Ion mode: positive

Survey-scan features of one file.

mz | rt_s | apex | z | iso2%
658.504 | 1035 | 1.5e2 | - | -
452.392 | 1035 | 1.4e2 | - | -
640.554 | 1035 | 1.4e2 | - | -
662.642 | 1035 | 1.3e2 | - | -
471.361 | 1035 | 1.3e2 | - | -
624.626 | 1035 | 1.3e2 | - | -
453.399 | 1035 | 1.2e2 | - | -
595.589 | 1035 | 9.5e1 | - | -
727.598 | 1035 | 8.2e1 | - | -
444.338 | 1035 | 5.8e1 | - | -
404.303 | 1035 | 4.9e1 | - | -
612.185 | 1035 | 4.0e1 | - | -
583.475 | 1036 | 1.4e2 | - | -
450.384 | 1036 | 1.3e2 | - | -
402.287 | 1036 | 6.4e1 | - | -
427.388 | 1036 | 6.3e1 | - | -
352.300 | 1036 | 4.1e1 | - | -
182.186 | 1036 | 3.8e1 | - | -
605.552 | 1036 | 1.5e2 | - | -
417.305 | 1036 | 1.3e2 | - | -
671.561 | 1036 | 9.6e1 | - | -
595.473 | 1036 | 9.1e1 | - | -
553.438 | 1036 | 8.0e1 | - | -
610.173 | 1036 | 8.0e1 | - | -
630.480 | 1036 | 7.9e1 | - | -
583.589 | 1036 | 6.9e1 | - | -
472.368 | 1036 | 6.8e1 | - | -
430.326 | 1036 | 5.1e1 | - | -
525.493 | 1037 | 1.3e2 | - | -
542.548 | 1037 | 4.5e1 | - | -
358.257 | 1037 | 4.3e1 | - | -
195.119 | 1037 | 4.2e1 | - | -
589.501 | 1037 | 1.5e2 | - | -
474.375 | 1037 | 9.2e1 | - | -
512.511 | 1037 | 8.1e1 | - | -
690.539 | 1037 | 4.8e1 | - | -
382.316 | 1037 | 4.8e1 | - | -
702.681 | 1037 | 4.6e1 | - | -
595.492 | 1038 | 1.2e2 | - | -
650.645 | 1038 | 1.2e2 | - | -
544.453 | 1038 | 1.2e2 | - | -
420.327 | 1038 | 9.1e1 | - | -
383.325 | 1038 | 8.9e1 | - | -
446.340 | 1038 | 8.2e1 | - | -
663.642 | 1038 | 6.9e1 | - | -
427.300 | 1038 | 5.7e1 | - | -
291.245 | 1038 | 5.5e1 | - | -
832.236 | 1038 | 4.5e1 | - | -
582.583 | 1038 | 1.5e2 | - | -
670.580 | 1038 | 1.3e2 | - | -
613.515 | 1038 | 1.3e2 | - | -
660.622 | 1038 | 1.2e2 | - | -
395.326 | 1038 | 1.2e2 | - | -
492.436 | 1038 | 1.2e2 | - | -
453.402 | 1038 | 1.1e2 | - | -
647.606 | 1038 | 1.1e2 | - | -
621.595 | 1038 | 1.1e2 | - | -
420.322 | 1038 | 9.0e1 | - | -
682.582 | 1038 | 8.1e1 | - | -
533.361 | 1038 | 8.0e1 | - | -
495.356 | 1038 | 5.3e1 | - | -
336.280 | 1038 | 5.1e1 | - | -
416.301 | 1038 | 5.1e1 | - | -
514.524 | 1038 | 4.9e1 | - | -
804.608 | 1038 | 4.7e1 | - | -
761.578 | 1038 | 4.7e1 | - | -
732.709 | 1038 | 4.4e1 | - | -
439.384 | 1039 | 1.4e2 | - | -
684.579 | 1039 | 1.3e2 | - | -
431.326 | 1039 | 9.4e1 | - | -
747.556 | 1039 | 9.1e1 | - | -
703.545 | 1039 | 8.4e1 | - | -
596.480 | 1039 | 7.8e1 | - | -
921.734 | 1039 | 6.1e1 | - | -
704.692 | 1039 | 6.0e1 | - | -
355.288 | 1039 | 4.6e1 | - | -
627.512 | 1039 | 1.3e2 | - | -
588.534 | 1039 | 1.3e2 | - | -
690.667 | 1039 | 8.9e1 | - | -
411.353 | 1039 | 8.7e1 | - | -
430.315 | 1039 | 5.0e1 | - | -
718.702 | 1039 | 4.7e1 | - | -
527.533 | 1039 | 4.7e1 | - | -
662.642 | 1040 | 1.2e2 | - | -
484.475 | 1040 | 6.4e1 | - | -
607.578 | 1040 | 1.4e2 | - | -
613.503 | 1040 | 1.1e2 | - | -
511.481 | 1040 | 1.0e2 | - | -
674.631 | 1040 | 9.8e1 | - | -
497.464 | 1040 | 9.5e1 | - | -
651.523 | 1040 | 8.4e1 | - | -
313.228 | 1040 | 6.9e1 | - | -
481.336 | 1040 | 6.2e1 | - | -
444.326 | 1040 | 5.8e1 | - | -
584.595 | 1040 | 5.5e1 | - | -
349.276 | 1040 | 4.8e1 | - | -
215.122 | 1040 | 4.1e1 | - | -
554.551 | 1041 | 1.2e2 | - | -
619.563 | 1041 | 1.0e2 | - | -
381.313 | 1041 | 9.4e1 | - | -
